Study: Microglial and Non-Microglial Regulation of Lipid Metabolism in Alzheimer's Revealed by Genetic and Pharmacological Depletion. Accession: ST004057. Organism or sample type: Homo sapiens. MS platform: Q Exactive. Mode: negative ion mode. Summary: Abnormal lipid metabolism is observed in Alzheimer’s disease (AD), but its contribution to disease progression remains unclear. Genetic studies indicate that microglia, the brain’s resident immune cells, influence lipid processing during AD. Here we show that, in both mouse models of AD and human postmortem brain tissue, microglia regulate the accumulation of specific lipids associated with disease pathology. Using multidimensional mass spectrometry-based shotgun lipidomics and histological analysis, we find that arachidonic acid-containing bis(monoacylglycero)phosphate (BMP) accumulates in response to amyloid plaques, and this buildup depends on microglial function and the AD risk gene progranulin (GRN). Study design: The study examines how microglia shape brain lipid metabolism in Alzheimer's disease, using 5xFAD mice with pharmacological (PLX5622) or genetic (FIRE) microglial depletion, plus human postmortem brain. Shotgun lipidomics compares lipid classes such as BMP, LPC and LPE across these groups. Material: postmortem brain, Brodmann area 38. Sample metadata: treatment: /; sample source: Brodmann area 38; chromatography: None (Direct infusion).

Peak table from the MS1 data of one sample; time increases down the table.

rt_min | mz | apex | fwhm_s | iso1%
1.61 | 593.366 | 4.9e4 | 5 | -
1.61 | 674.361 | 4.7e4 | 7 | -
1.61 | 582.278 | 4.6e4 | 7 | -
1.61 | 806.564 | 4.3e4 | 7 | 54
1.61 | 802.510 | 4.0e4 | 7 | -
1.61 | 870.939 | 4.0e4 | 7 | -
1.61 | 791.549 | 4.0e4 | 8 | -
1.61 | 758.492 | 3.9e4 | 6 | -
1.61 | 738.954 | 3.9e4 | 4 | -
1.61 | 572.476 | 3.9e4 | 7 | -
1.61 | 785.510 | 3.6e4 | 14 | -
1.61 | 776.936 | 3.3e4 | 11 | -
1.61 | 592.860 | 3.1e4 | 10 | -
1.61 | 698.464 | 3.1e4 | 6 | -
1.61 | 552.268 | 3.1e4 | 9 | -
1.61 | 575.942 | 3.0e4 | 3 | -
1.61 | 905.511 | 3.0e4 | 9 | -
1.61 | 827.513 | 2.9e4 | 6 | -
1.61 | 848.501 | 2.9e4 | 6 | -
1.61 | 710.945 | 2.8e4 | 8 | -
1.61 | 581.429 | 2.7e4 | 7 | -
1.61 | 856.923 | 1.8e4 | 3 | -
1.62 | 580.358 | 5.5e4 | 4 | 61
1.62 | 587.366 | 3.9e4 | 7 | -
1.62 | 643.549 | 3.8e4 | 11 | -
1.62 | 660.547 | 3.6e4 | 8 | -
1.62 | 838.585 | 3.5e4 | 14 | 60
1.62 | 841.495 | 3.5e4 | 6 | -
1.62 | 586.309 | 3.4e4 | 8 | -
1.62 | 749.473 | 3.2e4 | 5 | -
1.62 | 759.933 | 3.1e4 | 3 | -
1.62 | 874.600 | 3.1e4 | 10 | -
1.62 | 982.514 | 3.0e4 | 12 | -
1.62 | 794.943 | 3.0e4 | 5 | -
1.62 | 643.428 | 2.9e4 | 6 | -
1.62 | 694.950 | 2.7e4 | 12 | -
1.62 | 560.450 | 2.4e4 | 4 | -
1.62 | 934.522 | 2.2e4 | 12 | -
1.62 | 841.529 | 2.0e4 | 5 | -
1.64 | 712.435 | 2.7e4 | 4 | -
